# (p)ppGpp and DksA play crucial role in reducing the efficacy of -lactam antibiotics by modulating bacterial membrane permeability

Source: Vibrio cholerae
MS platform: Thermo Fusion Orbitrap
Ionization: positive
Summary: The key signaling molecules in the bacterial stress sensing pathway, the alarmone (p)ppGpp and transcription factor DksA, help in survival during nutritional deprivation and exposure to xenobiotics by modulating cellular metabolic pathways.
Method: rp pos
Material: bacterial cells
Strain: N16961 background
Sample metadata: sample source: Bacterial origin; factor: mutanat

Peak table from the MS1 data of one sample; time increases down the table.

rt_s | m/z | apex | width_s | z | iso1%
451 | 213.0733 | 1.7e4 | 18 | - | -
451 | 217.0471 | 1.5e4 | 9 | - | -
451 | 182.0812 | 1.4e4 | 5 | - | -
451 | 171.0629 | 5.7e3 | 55 | - | -
453 | 195.0648 | 6.2e3 | 14 | - | -
453 | 115.1118 | 5.7e3 | 18 | - | -
453 | 143.1431 | 5.1e3 | 32 | - | -
453 | 179.0684 | 4.8e3 | 25 | - | -
453 | 159.9822 | 4.7e3 | 14 | - | -
455 | 572.3292 | 3.6e4 | 7 | - | -
455 | 169.0859 | 1.3e4 | 73 | - | -
455 | 191.0679 | 9.9e3 | 16 | - | -
455 | 431.2865 | 6.7e3 | 16 | - | -
455 | 129.0546 | 6.7e3 | 46 | - | -
455 | 167.0227 | 5.3e3 | 20 | - | -
456 | 425.2760 | 4.6e4 | 7 | - | -
456 | 148.9757 | 2.1e4 | 12 | - | -
456 | 429.2708 | 7.4e3 | 7 | - | -
456 | 134.0380 | 5.8e3 | 27 | - | -
456 | 226.1591 | 5.1e3 | 16 | - | -
458 | 153.0911 | 2.1e4 | 121 | - | -
458 | 141.0909 | 1.7e4 | 11 | - | -
458 | 401.2760 | 1.3e4 | 9 | - | -
458 | 175.0730 | 9.7e3 | 7 | - | -
458 | 606.6725 | 6.8e3 | 7 | - | -
458 | 79.0544 | 6.2e3 | 121 | - | -
460 | 181.0859 | 5.0e3 | 25 | - | -
460 | 203.0163 | 4.1e3 | 20 | - | -
462 | 162.9914 | 4.2e4 | 12 | - | -
462 | 262.0744 | 3.9e4 | 7 | - | -
462 | 284.0564 | 3.0e4 | 7 | - | -
462 | 593.3184 | 1.3e4 | 5 | - | -
462 | 255.1956 | 6.1e3 | 99 | - | -
462 | 393.0833 | 5.0e3 | 21 | - | -
462 | 176.9845 | 4.3e3 | 11 | - | -
464 | 205.0858 | 1.4e4 | 34 | - | -
464 | 132.0656 | 1.1e4 | 108 | - | -
464 | 372.1059 | 8.4e3 | 62 | - | -
464 | 179.1053 | 5.6e3 | 11 | - | -
464 | 153.0067 | 5.1e3 | 27 | - | -
464 | 168.0080 | 4.8e3 | 28 | - | -
465 | 197.0784 | 4.4e4 | 9 | - | -
465 | 374.2288 | 3.0e4 | 7 | - | -
465 | 457.2481 | 1.4e4 | 11 | - | -
465 | 203.1278 | 1.4e4 | 18 | - | -
465 | 171.1015 | 1.3e4 | 28 | - | -
465 | 546.2771 | 1.2e4 | 11 | - | -
465 | 478.1463 | 1.1e4 | 266 | - | -
465 | 165.0905 | 1.1e4 | 16 | - | -
465 | 223.0950 | 6.8e3 | 78 | - | -
465 | 128.1071 | 6.6e3 | 87 | - | -
465 | 181.0020 | 5.8e3 | 7 | - | -
465 | 172.1413 | 4.7e3 | 12 | - | -
467 | 547.3326 | 4.2e4 | 5 | - | -
467 | 183.0628 | 3.8e4 | 9 | - | -
467 | 427.2916 | 1.5e4 | 7 | - | -
467 | 185.0808 | 1.2e4 | 32 | - | -
467 | 460.2764 | 7.0e3 | 12 | - | -
467 | 165.1274 | 6.4e3 | 21 | - | -
467 | 145.0496 | 5.5e3 | 12 | - | -
469 | 162.9914 | 4.1e4 | 11 | - | -
469 | 177.1122 | 3.3e4 | 11 | - | -
469 | 141.0910 | 1.9e4 | 11 | - | -
469 | 81.0172 | 7.0e3 | 105 | - | -
469 | 151.0751 | 6.9e3 | 32 | - | -
469 | 348.1595 | 5.8e3 | 32 | - | -
469 | 256.0792 | 5.5e3 | 12 | - | -
471 | 131.1067 | 1.4e4 | 12 | - | -
471 | 218.0280 | 1.2e4 | 16 | - | -
471 | 113.0190 | 8.1e3 | 129 | - | -
471 | 469.0993 | 5.4e3 | 12 | - | -
472 | 155.0295 | 4.0e4 | 161 | - | -
472 | 140.0319 | 1.4e4 | 197 | - | -
474 | 193.0835 | 2.0e4 | 11 | - | -
474 | 205.0471 | 1.8e4 | 7 | - | -
474 | 155.0679 | 1.8e4 | 397 | - | -
474 | 69.0700 | 1.8e4 | 316 | - | -
474 | 376.2231 | 1.7e4 | 14 | - | -
474 | 195.0628 | 1.3e4 | 11 | - | -
474 | 137.0596 | 1.0e4 | 30 | - | -
474 | 122.0094 | 9.8e3 | 9 | - | -
474 | 118.0686 | 9.3e3 | 220 | - | -
474 | 108.0809 | 5.0e3 | 28 | - | -
474 | 163.1482 | 5.0e3 | 14 | - | -
476 | 127.0346 | 4.4e4 | 179 | - | -
476 | 611.1973 | 2.7e4 | 7 | - | -
476 | 185.1172 | 1.5e4 | 41 | - | -
476 | 205.0847 | 1.5e4 | 30 | - | -
476 | 431.2502 | 1.2e4 | 7 | - | -
476 | 109.0761 | 8.1e3 | 325 | - | -
476 | 151.0747 | 5.9e3 | 16 | - | -
476 | 313.1986 | 5.7e3 | 16 | - | -
476 | 196.0029 | 5.6e3 | 23 | - | -
476 | 219.0276 | 5.0e3 | 14 | - | -
478 | 207.0992 | 2.4e4 | 11 | - | -
478 | 443.2864 | 2.3e4 | 7 | - | -
478 | 107.9669 | 2.0e4 | 197 | - | -
478 | 471.2815 | 1.7e4 | 9 | - | -
478 | 271.1178 | 1.5e4 | 7 | - | -
478 | 311.2559 | 5.7e3 | 20 | - | -
478 | 373.1048 | 5.1e3 | 14 | - | -
480 | 247.0941 | 2.3e4 | 7 | - | -
480 | 225.1118 | 1.7e4 | 9 | - | -
480 | 74.0602 | 1.6e4 | 411 | - | -
480 | 293.0996 | 1.4e4 | 9 | - | -
480 | 172.9787 | 6.1e3 | 11 | - | -
480 | 221.0784 | 5.3e3 | 18 | - | -
481 | 394.1975 | 2.5e4 | 11 | - | -
481 | 181.0835 | 1.1e4 | 53 | - | -
481 | 459.2814 | 9.0e3 | 18 | - | -
481 | 253.1073 | 8.0e3 | 9 | - | -
481 | 158.0125 | 5.8e3 | 23 | - | -
483 | 141.0911 | 3.1e4 | 11 | - | -
483 | 409.1746 | 1.7e4 | 7 | - | -
483 | 305.2687 | 8.9e3 | 369 | - | -
483 | 307.1905 | 7.4e3 | 128 | - | -
483 | 167.0703 | 6.7e3 | 12 | - | -
483 | 302.1445 | 5.9e3 | 76 | - | -
483 | 212.0530 | 5.6e3 | 20 | - | -
485 | 123.0034 | 1.2e4 | 142 | - | -
485 | 136.1050 | 7.2e3 | 50 | - | -
485 | 181.0020 | 6.2e3 | 16 | - | -
485 | 226.1591 | 5.9e3 | 53 | - | -
487 | 149.0961 | 4.1e4 | 11 | - | -
487 | 316.1755 | 3.6e4 | 7 | - | -
487 | 337.1048 | 2.8e4 | 7 | - | -
487 | 181.0495 | 5.9e3 | 46 | - | -
487 | 187.0713 | 5.4e3 | 27 | - | -
488 | 167.1043 | 4.4e4 | 7 | - | -
488 | 165.0758 | 3.9e4 | 9 | - | -
488 | 381.7266 | 2.7e4 | 5 | - | -
488 | 135.0805 | 2.2e4 | 12 | - | -
488 | 383.1014 | 2.1e4 | 7 | - | -
488 | 868.2362 | 8.7e3 | 7 | - | -
488 | 70.9806 | 7.7e3 | 131 | - | -
488 | 464.1439 | 6.6e3 | 43 | - | -
488 | 216.1288 | 6.3e3 | 60 | - | -
488 | 249.1097 | 5.1e3 | 9 | - | -
490 | 441.3073 | 3.4e4 | 9 | - | -
490 | 281.2476 | 6.6e3 | 71 | - | -
490 | 187.0965 | 6.5e3 | 43 | - | -
490 | 332.2796 | 5.4e3 | 11 | - | -
490 | 137.0296 | 5.2e3 | 37 | - | -
492 | 241.2040 | 2.6e4 | 11 | - | -
492 | 164.1046 | 2.1e4 | 14 | - | -
492 | 141.0139 | 2.0e4 | 142 | - | -
492 | 244.2272 | 1.9e4 | 11 | - | -
492 | 282.2792 | 6.4e3 | 188 | - | -
492 | 144.9809 | 5.6e3 | 23 | - | -
492 | 206.0667 | 4.5e3 | 12 | - | -
494 | 251.1853 | 3.4e4 | 326 | - | -
494 | 273.1672 | 2.6e4 | 16 | - | -
494 | 538.3602 | 9.6e3 | 7 | - | -
494 | 237.1103 | 6.5e3 | 27 | - | -
494 | 307.1121 | 5.7e3 | 11 | - | -
496 | 89.0599 | 4.2e4 | 9 | - | -
496 | 247.0853 | 3.3e4 | 5 | - | -
496 | 593.3659 | 3.1e4 | 7 | - | -
496 | 180.1594 | 2.5e4 | 7 | - | -
496 | 229.0506 | 2.0e4 | 11 | - | -
496 | 207.0685 | 1.1e4 | 7 | - | -
496 | 247.2268 | 8.8e3 | 117 | - | -
496 | 250.2014 | 7.5e3 | 28 | - | -
496 | 172.1413 | 6.4e3 | 14 | - | -
497 | 191.1043 | 2.6e4 | 9 | - | -
497 | 189.0886 | 1.3e4 | 14 | - | -
497 | 185.0806 | 9.2e3 | 11 | - | -
497 | 265.2525 | 6.6e3 | 20 | - | -
497 | 117.1023 | 5.8e3 | 37 | - | -
499 | 223.0941 | 4.3e4 | 7 | - | -
499 | 125.0962 | 4.1e4 | 310 | - | -
499 | 151.1118 | 3.5e4 | 94 | - | -
499 | 107.0856 | 1.3e4 | 477 | - | -
499 | 199.1327 | 9.2e3 | 34 | - | -
499 | 201.1121 | 8.9e3 | 20 | - | -
499 | 286.2378 | 8.0e3 | 18 | - | -
499 | 142.0350 | 5.7e3 | 30 | - | -
499 | 171.0631 | 4.6e3 | 23 | - | -
501 | 217.1435 | 4.5e4 | 5 | - | -
501 | 189.1121 | 2.9e4 | 5 | - | -
501 | 203.1278 | 2.3e4 | 11 | - | -
501 | 136.0216 | 1.8e4 | 262 | - | -
501 | 171.1016 | 1.7e4 | 14 | - | -
503 | 711.7147 | 2.9e4 | 11 | 3 | 74
503 | 209.1173 | 1.5e4 | 21 | - | -
503 | 151.0452 | 1.2e4 | 154 | - | -
503 | 163.0605 | 1.2e4 | 21 | - | -
503 | 359.2106 | 7.5e3 | 202 | - | -
503 | 203.0527 | 4.9e3 | 18 | - | -
504 | 227.1252 | 4.0e4 | 7 | - | -
504 | 195.0992 | 2.9e4 | 21 | - | -
504 | 121.0165 | 1.0e4 | 257 | - | -
504 | 104.0788 | 6.2e3 | 44 | - | -
504 | 271.2632 | 5.3e3 | 16 | - | -
506 | 306.2639 | 2.6e4 | 14 | - | -
506 | 181.0711 | 1.0e4 | 18 | - | -
506 | 221.1167 | 9.0e3 | 43 | - | -
506 | 231.0991 | 8.7e3 | 9 | - | -
506 | 175.1329 | 7.8e3 | 473 | - | -
506 | 203.1795 | 7.1e3 | 28 | - | -
506 | 213.1122 | 6.3e3 | 32 | - | -
506 | 147.0139 | 5.8e3 | 18 | - | -
506 | 146.0812 | 5.5e3 | 32 | - | -
508 | 229.1411 | 1.6e4 | 7 | - | -
508 | 197.1148 | 1.4e4 | 58 | - | -
508 | 289.2738 | 1.3e4 | 326 | - | -
508 | 166.0355 | 1.1e4 | 27 | - | -
508 | 116.0529 | 6.4e3 | 32 | - | -
510 | 180.0512 | 3.1e4 | 39 | - | -
510 | 159.9692 | 1.0e4 | 103 | - | -
510 | 593.1578 | 9.8e3 | 255 | - | -
510 | 185.0806 | 8.3e3 | 9 | - | -
510 | 195.1016 | 7.5e3 | 78 | - | -
510 | 82.9450 | 7.0e3 | 96 | - | -
510 | 143.9969 | 7.0e3 | 30 | - | -
510 | 81.0530 | 7.0e3 | 142 | - | -
510 | 318.1444 | 6.5e3 | 55 | - | -
510 | 173.9615 | 5.4e3 | 12 | - | -
510 | 374.0978 | 5.3e3 | 18 | - | -
511 | 317.1360 | 1.3e4 | 11 | - | -
511 | 249.1487 | 1.1e4 | 12 | - | -
511 | 213.1484 | 8.9e3 | 83 | - | -
511 | 177.0911 | 8.7e3 | 7 | - | -
511 | 209.0785 | 6.7e3 | 14 | - | -
511 | 144.9809 | 6.0e3 | 18 | - | -
511 | 146.9740 | 4.6e3 | 18 | - | -
513 | 400.2907 | 1.4e4 | 7 | - | -
513 | 289.1047 | 7.6e3 | 16 | - | -
513 | 127.9794 | 6.6e3 | 60 | - | -
513 | 163.9876 | 5.5e3 | 12 | - | -
513 | 275.1255 | 5.3e3 | 11 | - | -
515 | 205.9877 | 2.6e4 | 96 | - | -
515 | 104.9635 | 2.2e4 | 117 | - | -
515 | 471.1263 | 1.8e4 | 7 | - | -
515 | 202.0331 | 1.7e4 | 21 | - | -
515 | 125.9863 | 1.6e4 | 159 | - | -
515 | 257.0784 | 1.2e4 | 9 | - | -
515 | 173.9848 | 1.1e4 | 83 | - | -
515 | 307.1158 | 1.0e4 | 18 | - | -
515 | 198.0373 | 5.4e3 | 14 | - | -
515 | 71.0493 | 4.5e3 | 9 | - | -
517 | 303.1203 | 3.3e4 | 9 | - | -
517 | 279.1202 | 2.4e4 | 9 | - | -
517 | 197.0573 | 2.1e4 | 5 | - | -
517 | 251.1252 | 2.0e4 | 14 | - | -
517 | 175.0754 | 1.9e4 | 7 | - | -
517 | 292.2847 | 1.9e4 | 326 | - | -
517 | 165.0910 | 1.3e4 | 85 | - | -
517 | 235.0952 | 1.1e4 | 32 | - | -
517 | 237.1120 | 7.5e3 | 20 | - | -
517 | 237.1472 | 6.5e3 | 16 | - | -
519 | 130.9630 | 2.1e4 | 124 | - | -
519 | 140.9525 | 1.5e4 | 106 | - | -
519 | 275.0891 | 1.2e4 | 27 | - | -
519 | 207.1373 | 1.2e4 | 50 | - | -
519 | 158.0125 | 8.2e3 | 50 | - | -
519 | 259.0942 | 8.1e3 | 18 | - | -
519 | 306.3004 | 6.9e3 | 14 | - | -
519 | 307.1120 | 6.5e3 | 18 | - | -
520 | 101.0962 | 4.6e4 | 34 | - | -
520 | 141.9587 | 3.4e4 | 99 | - | -
520 | 217.1199 | 2.4e4 | 7 | - | -
520 | 286.2377 | 1.1e4 | 16 | - | -
520 | 131.9615 | 9.8e3 | 71 | - | -
520 | 225.1123 | 7.5e3 | 14 | - | -
520 | 265.2527 | 6.0e3 | 12 | - | -
520 | 203.1064 | 5.9e3 | 16 | - | -
522 | 145.1224 | 4.5e4 | 11 | - | -
522 | 236.1857 | 4.0e4 | 9 | - | -
522 | 759.1836 | 2.0e4 | 12 | - | -
522 | 241.0293 | 1.8e4 | 7 | - | -
522 | 219.0474 | 1.6e4 | 9 | - | -
522 | 159.9823 | 1.0e4 | 85 | - | -
522 | 100.1122 | 8.2e3 | 122 | - | -
522 | 299.1262 | 8.0e3 | 19 | - | -
522 | 394.3470 | 7.0e3 | 74 | - | -
522 | 331.2843 | 5.9e3 | 14 | - | -
524 | 331.2091 | 2.4e4 | 7 | - | -
524 | 309.2272 | 1.9e4 | 7 | - | -
524 | 923.4607 | 1.9e4 | 7 | 2 | 67
524 | 923.7109 | 1.8e4 | 7 | - | -
524 | 313.2738 | 1.3e4 | 108 | - | -
524 | 251.1639 | 1.2e4 | 67 | - | -
524 | 931.4680 | 1.1e4 | 9 | - | -
524 | 112.1203 | 1.1e4 | 252 | - | -
524 | 171.1015 | 9.9e3 | 14 | - | -
524 | 88.9686 | 8.2e3 | 7 | - | -
524 | 225.1483 | 8.2e3 | 50 | - | -
524 | 311.2559 | 7.9e3 | 19 | - | -
524 | 241.1799 | 7.5e3 | 62 | - | -
524 | 137.0597 | 7.0e3 | 44 | - | -
524 | 282.2792 | 6.6e3 | 30 | - | -
524 | 255.1956 | 6.0e3 | 30 | - | -
524 | 197.1899 | 5.9e3 | 11 | - | -
524 | 143.9590 | 5.9e3 | 32 | - | -
524 | 167.0227 | 5.1e3 | 30 | - | -
524 | 219.0275 | 4.7e3 | 27 | - | -
526 | 225.1097 | 3.2e4 | 12 | - | -
526 | 151.0752 | 1.2e4 | 30 | - | -
526 | 123.0805 | 1.1e4 | 131 | - | -
526 | 109.0649 | 9.5e3 | 62 | - | -
526 | 263.0890 | 7.1e3 | 14 | - | -
526 | 223.0961 | 6.0e3 | 27 | - | -
527 | 207.1591 | 2.1e4 | 9 | - | -
527 | 207.1364 | 6.5e3 | 37 | - | -
527 | 207.1017 | 6.5e3 | 21 | - | -
529 | 136.9896 | 2.8e4 | 92 | - | -
529 | 239.1279 | 2.6e4 | 14 | - | -
529 | 183.1372 | 2.5e4 | 16 | - | -
529 | 205.1200 | 2.0e4 | 9 | - | -
529 | 80.9480 | 1.9e4 | 140 | - | -
529 | 286.1649 | 1.6e4 | 7 | - | -
529 | 335.1102 | 1.1e4 | 34 | - | -
529 | 221.1169 | 1.0e4 | 32 | - | -
529 | 288.2251 | 8.7e3 | 328 | - | -
529 | 81.0530 | 6.1e3 | 25 | - | -
531 | 179.1067 | 4.2e4 | 7 | - | -
531 | 317.1411 | 3.8e4 | 103 | - | -
531 | 177.0910 | 2.5e4 | 16 | - | -
531 | 291.1202 | 2.4e4 | 12 | - | -
531 | 231.0992 | 1.6e4 | 11 | - | -
531 | 141.0908 | 1.3e4 | 7 | - | -
533 | 197.1172 | 4.4e4 | 7 | - | -
533 | 183.0992 | 3.9e4 | 7 | - | -
533 | 155.1067 | 3.3e4 | 44 | - | -
533 | 294.1701 | 2.8e4 | 12 | - | -
533 | 214.0897 | 2.5e4 | 7 | - | -
533 | 181.1223 | 1.5e4 | 34 | - | -
533 | 177.0887 | 1.5e4 | 12 | - | -
533 | 426.2618 | 1.1e4 | 11 | - | -
533 | 117.9894 | 9.3e3 | 188 | - | -
534 | 463.2879 | 4.0e4 | 7 | - | -
534 | 263.1252 | 1.2e4 | 25 | - | -
534 | 265.1421 | 1.2e4 | 37 | - | -
534 | 313.1991 | 7.7e3 | 42 | - | -
534 | 306.2428 | 5.2e3 | 34 | - | -
534 | 253.2527 | 5.0e3 | 11 | - | -
536 | 205.1435 | 4.6e4 | 7 | - | -
536 | 401.1595 | 3.8e4 | 7 | - | -
536 | 214.1802 | 3.3e4 | 9 | - | -
536 | 87.0442 | 2.4e4 | 9 | - | -
536 | 352.2459 | 2.3e4 | 7 | - | -
536 | 282.2217 | 1.5e4 | 399 | - | -
536 | 237.1824 | 9.3e3 | 188 | - | -
536 | 203.1278 | 7.6e3 | 28 | - | -
536 | 287.1254 | 6.9e3 | 16 | - | -
536 | 163.9876 | 6.0e3 | 23 | - | -
538 | 217.1199 | 2.1e4 | 9 | - | -
538 | 149.0961 | 2.0e4 | 9 | - | -
538 | 283.1179 | 1.7e4 | 7 | - | -
538 | 455.1314 | 1.7e4 | 7 | - | -
538 | 285.1911 | 1.6e4 | 301 | - | -
538 | 144.1383 | 1.5e4 | 115 | - | -
538 | 235.0964 | 1.2e4 | 12 | - | -
538 | 199.1328 | 1.2e4 | 37 | - | -
538 | 185.0809 | 8.7e3 | 34 | - | -
538 | 229.1434 | 6.7e3 | 41 | - | -
538 | 267.1592 | 6.4e3 | 25 | - | -
538 | 128.0707 | 6.4e3 | 11 | - | -
538 | 306.3004 | 6.2e3 | 12 | - | -
540 | 419.1700 | 2.5e4 | 7 | - | -
540 | 277.1047 | 1.7e4 | 11 | - | -
540 | 113.1074 | 1.7e4 | 220 | - | -
540 | 275.1252 | 1.6e4 | 16 | - | -
540 | 152.9693 | 1.3e4 | 80 | - | -
540 | 253.1438 | 1.2e4 | 34 | - | -
540 | 225.1483 | 1.1e4 | 16 | - | -
540 | 183.1016 | 9.2e3 | 35 | - | -
540 | 70.9806 | 7.5e3 | 60 | - | -
540 | 172.9787 | 6.9e3 | 57 | - | -
542 | 203.1066 | 4.1e4 | 9 | - | -
542 | 223.0962 | 1.5e4 | 7 | - | -
542 | 243.0992 | 1.4e4 | 16 | - | -
542 | 225.0886 | 1.0e4 | 11 | - | -
542 | 302.1444 | 9.7e3 | 55 | - | -
542 | 122.9295 | 8.5e3 | 69 | - | -
542 | 212.0530 | 7.2e3 | 20 | - | -
542 | 158.9631 | 5.3e3 | 11 | - | -
543 | 441.2977 | 3.6e4 | 211 | 1 | 32
543 | 184.0580 | 2.9e4 | 121 | - | -
543 | 307.1158 | 1.8e4 | 12 | - | -
543 | 453.1884 | 1.4e4 | 20 | - | -
543 | 94.0653 | 1.4e4 | 248 | - | -
543 | 186.2216 | 1.2e4 | 11 | - | -
543 | 189.0886 | 1.2e4 | 12 | - | -
543 | 221.1172 | 8.2e3 | 30 | - | -
543 | 307.1518 | 8.0e3 | 18 | - | -
543 | 143.9969 | 5.9e3 | 14 | - | -
545 | 229.1199 | 3.7e4 | 5 | - | -
545 | 448.2331 | 1.1e4 | 16 | - | -
545 | 173.0785 | 1.0e4 | 96 | - | -
545 | 217.1435 | 9.7e3 | 21 | - | -
545 | 259.0941 | 9.6e3 | 11 | - | -
545 | 164.1046 | 6.2e3 | 23 | - | -
547 | 169.1223 | 3.0e4 | 85 | - | -
547 | 179.1043 | 2.3e4 | 7 | - | -
547 | 278.2690 | 2.3e4 | 326 | - | -
547 | 215.1043 | 1.5e4 | 14 | - | -
547 | 163.1118 | 1.4e4 | 12 | - | -
547 | 389.2510 | 1.4e4 | 7 | - | -
